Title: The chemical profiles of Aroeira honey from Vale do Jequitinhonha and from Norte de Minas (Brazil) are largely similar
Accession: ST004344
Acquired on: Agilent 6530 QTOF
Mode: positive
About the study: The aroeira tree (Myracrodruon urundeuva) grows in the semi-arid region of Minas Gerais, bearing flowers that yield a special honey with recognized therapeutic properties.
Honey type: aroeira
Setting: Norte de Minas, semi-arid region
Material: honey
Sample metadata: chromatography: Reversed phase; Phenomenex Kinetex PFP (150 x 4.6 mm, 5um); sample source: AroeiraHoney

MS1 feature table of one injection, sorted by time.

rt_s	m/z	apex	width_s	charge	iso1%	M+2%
145	274.089	1.1e3	6	-	-	-
145	399.045	1.0e3	3	-	-	-
145	396.036	1.0e3	2	-	-	-
146	776.234	3.2e3	3	2	90	-
146	201.050	3.0e3	3	-	-	-
146	144.066	2.7e3	15	-	-	-
146	857.260	2.3e3	3	2	82	-
146	152.024	2.2e3	5	-	-	-
146	202.043	1.6e3	4	-	-	-
146	487.171	2.3e3	6	-	-	-
146	132.065	2.1e3	5	-	-	-
146	101.008	1.6e3	8	-	-	-
146	1019.816	1.2e3	3	-	-	-
147	282.075	3.3e3	5	-	-	-
147	192.046	3.3e3	5	-	-	-
147	182.997	3.1e3	7	-	-	-
147	938.286	1.7e3	4	2	60	-
147	853.252	9.9e2	4	-	-	-
147	216.087	4.2e3	8	-	-	-
147	255.097	3.3e3	7	-	-	-
147	117.055	2.4e3	11	-	-	-
147	173.029	2.3e3	3	-	-	-
147	221.035	2.0e3	4	-	-	-
147	102.093	1.7e3	3	-	-	-
147	530.165	1.2e3	4	-	-	-
147	368.155	1.0e3	4	-	-	-
148	311.075	3.8e3	5	-	-	-
148	515.145	3.3e3	3	2	53	-
148	266.124	3.2e3	5	-	-	-
148	129.054	2.9e3	8	-	-	-
148	434.621	2.2e3	4	-	-	-
148	348.158	1.9e3	4	-	-	-
148	159.076	1.7e3	6	-	-	-
148	345.057	1.7e3	3	-	-	-
148	133.065	1.6e3	8	-	-	-
148	920.280	1.3e3	8	-	-	-
148	507.114	1.2e3	4	-	-	-
148	1011.309	1.2e3	4	-	-	-
148	648.236	9.8e2	5	-	-	-
148	596.183	4.4e3	5	-	-	-
148	256.082	3.8e3	6	-	-	-
148	146.023	3.7e3	6	-	-	-
148	183.065	2.8e3	5	-	-	-
148	489.100	2.5e3	5	-	-	-
148	152.986	2.5e3	5	-	-	-
148	113.070	2.4e3	4	-	-	-
148	238.072	2.1e3	7	-	-	-
148	131.050	1.9e3	5	-	-	-
148	596.671	1.7e3	4	-	-	-
148	157.049	1.7e3	9	-	-	-
148	125.059	1.5e3	7	-	-	-
148	245.114	1.5e3	4	-	-	-
148	275.065	1.4e3	4	-	-	-
148	152.044	1.3e3	3	-	-	-
148	577.105	1.1e3	5	-	-	-
148	694.187	1.0e3	5	-	-	-
148	677.699	9.7e2	3	-	-	-
149	137.023	2.9e3	6	-	-	-
149	243.086	2.7e3	6	-	-	-
149	452.141	2.3e3	6	-	-	-
149	361.085	2.3e3	5	-	-	-
149	208.063	2.3e3	5	-	-	-
149	175.039	2.2e3	5	-	-	-
149	217.049	2.1e3	6	-	-	-
149	630.223	1.9e3	5	-	-	-
149	405.140	1.9e3	3	-	-	-
149	103.039	1.9e3	9	-	-	-
149	133.050	1.8e3	10	-	-	-
149	425.114	1.5e3	4	-	-	-
149	379.032	1.5e3	6	-	-	-
149	685.188	1.4e3	5	-	-	-
149	283.072	1.4e3	4	-	-	-
149	148.051	1.3e3	4	-	-	-
149	450.162	1.3e3	4	-	-	-
149	455.117	1.2e3	3	-	-	-
149	261.098	1.2e3	4	-	-	-
149	265.077	1.1e3	3	-	-	-
149	131.021	1.1e3	3	-	-	-
149	201.079	9.6e2	3	-	-	-
149	757.240	4.2e3	4	1	44	18
149	189.055	4.2e3	5	1	17	-
149	354.608	3.4e3	7	-	-	-
149	119.050	3.4e3	5	-	-	-
149	282.116	3.3e3	4	-	-	-
149	101.024	3.2e3	5	-	-	-
149	307.012	2.9e3	4	-	-	-
149	613.199	2.2e3	5	-	-	-
149	649.219	2.1e3	7	1	37	-
149	351.108	1.9e3	3	-	-	-
149	365.058	1.8e3	8	-	-	-
149	345.101	1.8e3	5	-	-	-
149	105.071	1.6e3	7	-	-	-
149	167.072	1.5e3	4	-	-	-
149	167.033	1.5e3	4	-	-	-
149	103.054	1.5e3	3	-	-	-
149	197.045	1.3e3	4	-	-	-
149	617.169	1.1e3	4	-	-	-
150	107.050	4.3e3	4	-	-	-
150	195.065	4.2e3	5	-	-	-
150	403.125	4.1e3	5	-	-	-
150	567.192	4.0e3	4	1	33	-
150	161.061	3.8e3	4	-	-	-
150	246.098	3.5e3	5	-	-	-
150	541.151	3.3e3	6	-	-	-
150	179.070	3.2e3	5	-	-	-
150	559.164	3.1e3	5	-	-	-
150	729.245	3.0e3	4	1	40	-
150	121.029	3.0e3	5	-	-	-
150	369.118	2.7e3	5	-	-	-
150	141.055	2.7e3	5	-	-	-
150	565.177	2.3e3	4	-	-	-
150	213.080	2.0e3	5	-	-	-
150	187.062	1.9e3	4	-	-	-
150	919.295	1.6e3	4	-	-	-
150	469.167	1.5e3	6	-	-	-
150	721.221	1.3e3	4	-	-	-
150	492.138	1.3e3	6	-	-	-
150	891.297	1.3e3	3	-	-	-
150	775.245	1.2e3	3	-	-	-
150	342.201	1.1e3	4	-	-	-
150	523.140	1.1e3	4	-	-	-
150	453.091	1.1e3	6	-	-	-
150	1225.386	9.6e2	2	-	-	-
150	901.282	3.5e3	4	-	-	-
150	194.054	1.3e3	5	-	-	-
150	351.061	1.1e3	6	-	-	-
151	113.024	2.4e3	7	-	-	-
151	1063.334	1.8e3	3	-	-	-
151	143.034	1.7e3	10	-	-	-
151	198.097	1.6e3	8	-	-	-
151	653.190	2.1e3	8	-	-	-
151	421.134	2.0e3	5	-	-	-
151	797.232	1.8e3	6	-	-	-
151	126.056	1.6e3	10	-	-	-
151	197.082	1.2e3	4	-	-	-
151	426.157	1.0e3	5	-	-	-
152	687.178	4.1e3	8	1	34	-
152	666.245	3.7e3	9	1	37	-
152	116.107	3.0e3	4	-	-	-
152	276.108	2.8e3	5	-	-	-
152	1319.407	2.3e3	5	-	-	-
152	349.128	1.6e3	5	-	-	-
152	1481.461	1.5e3	9	-	-	-
152	453.172	1.3e3	3	-	-	-
152	264.146	1.3e3	6	-	-	-
152	100.076	1.2e3	3	-	-	-
152	649.126	1.1e3	7	-	-	-
152	1643.508	1.1e3	4	-	-	-
152	1321.400	9.8e2	4	-	-	-
152	672.295	9.7e2	3	-	-	-
152	1157.357	3.7e3	6	1	59	-
152	338.158	2.0e3	6	-	-	-
152	1244.385	1.2e3	4	2	77	-
152	1253.380	1.1e3	7	-	-	-
152	1325.408	1.0e3	3	-	-	-
153	1172.355	1.5e3	9	2	83	-
153	234.134	1.2e3	4	-	-	-
153	439.192	1.1e3	5	-	-	-
153	853.255	2.3e3	10	-	-	-
153	320.145	2.0e3	5	-	-	-
153	228.087	1.3e3	6	-	-	-
153	1001.300	1.2e3	4	2	71	-
153	1082.332	1.2e3	3	-	-	-
153	1177.356	1.0e3	4	-	-	-
154	374.166	4.4e3	8	-	-	-
154	522.204	3.8e3	5	-	-	-
154	1014.322	2.1e3	9	-	-	-
154	300.120	2.1e3	9	-	-	-
154	1010.307	1.9e3	7	2	95	-
154	577.105	1.8e3	4	-	-	-
154	947.279	1.7e3	8	-	-	-
154	1091.334	1.6e3	5	2	93	-
154	839.251	1.5e3	5	-	-	-
154	1015.304	1.4e3	7	-	-	-
154	677.198	1.3e3	11	-	-	-
154	1189.353	1.3e3	5	-	-	-
154	775.223	1.2e3	5	-	-	-
154	706.191	1.1e3	6	-	-	-
154	758.223	1.1e3	4	-	-	-
154	759.238	1.0e3	5	-	-	-
154	921.289	1.0e3	5	-	-	-
154	1334.408	1.0e3	4	-	-	-
154	721.148	9.9e2	6	-	-	-
154	1415.937	9.8e2	2	-	-	-
154	1019.312	3.9e3	7	-	-	-
154	686.203	3.9e3	6	2	52	-
154	767.229	3.4e3	5	2	62	-
154	274.076	2.5e3	5	-	-	-
154	1100.336	2.5e3	9	2	81	-
154	606.181	2.5e3	6	2	48	-
154	929.280	2.4e3	6	2	73	-
154	364.091	2.1e3	3	-	-	-
154	289.055	1.9e3	3	-	-	-
154	1181.361	1.9e3	5	2	101	-
154	370.585	1.8e3	8	-	-	-
154	937.270	1.6e3	4	2	61	-
154	166.058	1.5e3	9	-	-	-
154	121.055	1.4e3	6	-	-	-
154	1262.391	1.3e3	5	2	106	-
154	280.053	1.3e3	3	-	-	-
